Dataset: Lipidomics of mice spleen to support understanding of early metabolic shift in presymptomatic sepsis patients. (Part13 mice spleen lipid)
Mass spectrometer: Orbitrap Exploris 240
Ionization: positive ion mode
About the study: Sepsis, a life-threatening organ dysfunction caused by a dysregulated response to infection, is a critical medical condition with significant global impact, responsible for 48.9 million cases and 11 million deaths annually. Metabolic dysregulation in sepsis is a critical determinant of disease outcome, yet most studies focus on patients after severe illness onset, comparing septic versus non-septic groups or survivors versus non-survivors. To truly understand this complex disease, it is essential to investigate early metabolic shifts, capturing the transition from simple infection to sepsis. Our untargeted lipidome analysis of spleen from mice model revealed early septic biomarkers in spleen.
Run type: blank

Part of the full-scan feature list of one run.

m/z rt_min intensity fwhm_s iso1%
398.399 4.10 5.2e5 5 28
649.124 4.10 1.5e5 9 -
464.373 4.10 1.5e5 9 -
852.230 4.11 1.5e6 5 76
529.494 4.11 8.3e5 4 37
224.128 4.11 7.7e5 56 -
515.478 4.11 6.3e5 5 39
508.376 4.12 7.8e5 4 32
270.243 4.12 7.2e5 4 16
746.261 4.12 4.9e5 3 -
505.087 4.13 1.6e6 4 47
706.212 4.13 1.6e6 6 31
744.261 4.13 1.1e6 6 -
707.169 4.13 9.0e5 5 61
685.185 4.13 8.5e5 4 67
577.127 4.13 8.5e5 4 58
723.143 4.13 8.0e5 5 67
489.055 4.13 6.0e5 5 46
684.202 4.13 3.8e5 6 -
612.164 4.13 3.7e5 7 58
471.299 4.13 2.3e5 2 -
274.274 4.13 1.7e5 52 -
760.463 4.13 1.7e5 17 -
572.436 4.13 1.5e5 16 -
675.677 4.15 1.4e6 4 54
312.326 4.15 4.3e5 5 -
716.228 4.15 2.9e5 4 -
717.231 4.15 2.4e5 3 71
804.489 4.15 1.9e5 51 -
355.070 4.16 6.5e5 9 36
360.324 4.16 4.9e5 5 -
438.379 4.16 2.6e5 43 -
628.249 4.16 2.3e5 5 -
720.540 4.16 2.0e5 6 -
598.148 4.17 1.5e6 5 52
638.271 4.17 1.5e6 5 56
579.197 4.17 3.6e5 3 -
447.118 4.17 3.5e5 5 -
336.595 4.17 3.5e5 5 -
601.180 4.17 3.4e5 4 -
623.235 4.17 3.3e5 5 -
633.150 4.17 3.2e5 7 -
415.038 4.17 2.4e5 5 -
798.264 4.17 2.2e5 10 -
283.175 4.17 2.2e5 52 -
354.285 4.17 2.0e5 9 -
228.105 4.17 1.9e5 36 -
440.358 4.17 1.9e5 52 -
496.421 4.17 1.8e5 26 -
602.144 4.17 1.5e5 6 -
503.107 4.18 1.7e6 5 47
299.062 4.18 1.6e6 5 21
372.102 4.18 8.2e5 6 -
617.152 4.18 7.0e5 4 54
1006.768 4.18 6.6e5 5 63
209.102 4.18 5.4e5 4 -
536.165 4.18 5.1e5 5 -
373.098 4.18 4.8e5 6 -
610.239 4.18 4.1e5 4 40
281.053 4.18 3.3e5 5 -
766.158 4.18 3.1e5 5 -
652.285 4.18 2.6e5 4 -
419.316 4.18 2.5e5 20 -
658.225 4.18 2.5e5 7 -
602.179 4.18 2.4e5 5 -
522.204 4.18 2.2e5 10 -
227.448 4.18 1.9e5 4 -
441.297 4.18 1.6e5 20 -
650.125 4.18 1.5e5 12 -
369.429 4.18 1.5e5 10 -
359.028 4.18 1.4e5 6 -
203.086 4.19 6.2e5 5 -
528.410 4.19 3.1e5 5 -
482.405 4.19 2.7e5 52 -
242.121 4.19 1.9e5 51 -
701.529 4.19 1.8e5 3 -
822.147 4.20 1.9e6 4 66
934.639 4.20 4.5e5 4 79
594.159 4.20 4.2e5 6 35
850.178 4.20 3.1e5 4 73
336.260 4.20 3.0e5 6 -
955.569 4.21 3.0e5 3 72
657.227 4.21 2.6e5 17 -
740.222 4.21 1.5e5 14 -
538.446 4.22 2.1e5 3 -
852.230 4.26 7.1e5 6 76
778.210 4.26 2.2e5 4 75
653.124 4.26 1.7e5 5 48
685.186 4.28 5.9e5 5 -
758.276 4.28 5.4e5 5 71
723.143 4.28 3.7e5 5 57
687.186 4.28 3.6e5 5 34
707.169 4.28 2.9e5 4 68
686.187 4.29 4.3e5 5 -
505.087 4.29 2.9e5 5 -
538.181 4.32 1.6e6 5 47
431.105 4.32 2.4e5 5 41
566.213 4.32 1.7e5 4 -
576.484 4.33 1.7e5 4 -
598.149 4.34 5.7e5 5 56
808.223 4.34 4.8e5 10 79
350.892 4.35 2.5e5 35 -
540.447 4.36 1.7e5 13 -
853.178 4.36 1.6e5 5 -
488.395 4.36 1.4e5 4 -
670.468 4.37 1.9e6 4 44
712.515 4.37 4.7e5 3 46
926.250 4.37 2.6e5 5 62
653.441 4.37 2.3e5 5 46
865.194 4.37 2.1e5 5 70
864.194 4.37 2.0e5 5 -
731.140 4.37 1.8e5 7 -
878.210 4.37 1.7e5 5 88
572.436 4.37 1.7e5 31 -
764.088 4.37 1.6e5 6 -
822.147 4.39 2.2e6 6 73
843.077 4.39 1.7e5 6 51
714.250 4.40 8.1e5 5 57
698.499 4.40 6.8e5 5 45
850.178 4.40 5.6e5 5 62
788.196 4.40 2.7e5 8 -
776.194 4.40 2.4e5 3 70
503.887 4.41 8.1e5 6 75
429.089 4.41 5.0e5 13 46
789.197 4.41 2.4e5 7 -
783.110 4.42 1.9e6 6 65
804.227 4.42 1.4e6 7 75
727.143 4.42 1.1e6 7 72
818.242 4.42 7.0e5 7 73
852.230 4.42 6.9e5 5 69
745.153 4.42 4.1e5 8 66
707.169 4.42 2.8e5 7 62
1006.768 4.42 2.6e5 6 87
855.229 4.42 2.1e5 5 -
667.177 4.43 1.4e6 8 66
767.135 4.43 3.6e5 4 62
822.237 4.43 2.4e5 10 52
780.191 4.44 1.4e6 6 71
836.254 4.44 4.9e5 5 77
496.473 4.44 2.4e5 5 28
758.276 4.45 6.3e5 5 68
785.147 4.45 2.2e5 5 73
532.457 4.45 1.8e5 4 -
779.251 4.46 1.5e5 20 -
632.225 4.46 1.4e5 10 -
594.244 4.46 1.4e5 5 -
422.399 4.47 1.5e6 5 28
239.095 4.47 7.5e5 5 -
221.084 4.47 6.3e5 5 -
536.169 4.47 4.2e5 5 51
580.228 4.48 1.6e6 5 56
355.070 4.48 1.2e6 5 33
972.164 4.48 9.6e5 9 87
535.170 4.48 6.4e5 5 -
1028.227 4.48 3.2e5 5 91
553.141 4.48 1.9e5 3 -
848.515 4.48 1.5e5 31 -
573.126 4.49 3.6e5 5 59
926.249 4.49 2.4e5 5 78
557.152 4.49 1.8e5 4 -
711.345 4.50 2.1e5 8 -
431.068 4.50 1.9e5 6 46
827.567 4.52 2.0e5 3 -
767.407 4.52 1.5e5 6 -
1002.194 4.52 1.4e5 10 -
842.578 4.53 3.5e5 4 -
828.566 4.53 3.0e5 3 -
219.174 4.53 2.3e5 5 -
815.570 4.53 1.5e5 3 -
843.601 4.54 1.1e6 4 54
857.615 4.54 7.8e5 5 68
806.508 4.54 2.4e5 5 -
688.198 4.54 1.6e5 4 -
714.249 4.55 4.1e5 5 -
715.251 4.55 3.1e5 5 67
239.149 4.55 1.9e5 32 -
823.604 4.55 1.6e5 5 -
614.484 4.55 1.5e5 30 -
376.313 4.56 2.1e6 5 50
751.619 4.56 2.0e6 5 56
836.201 4.56 3.6e5 6 68
549.417 4.56 1.7e5 6 -
654.211 4.57 8.0e5 5 53
633.092 4.57 4.2e5 5 53
281.052 4.57 2.5e5 5 -
1000.194 4.57 2.2e5 3 97
357.068 4.57 2.1e5 4 -
258.098 4.57 1.9e5 53 -
452.395 4.57 1.8e5 12 -
896.166 4.57 1.6e5 7 90
394.353 4.57 1.5e5 6 -
759.903 4.57 1.5e5 4 -
202.078 4.58 2.1e6 5 13
299.062 4.58 1.4e6 4 20
297.082 4.58 9.4e5 5 22
203.086 4.58 5.1e5 3 -
762.217 4.58 3.7e5 5 42
373.081 4.58 2.3e5 4 -
760.463 4.58 1.8e5 32 -
856.640 4.58 1.7e5 10 -
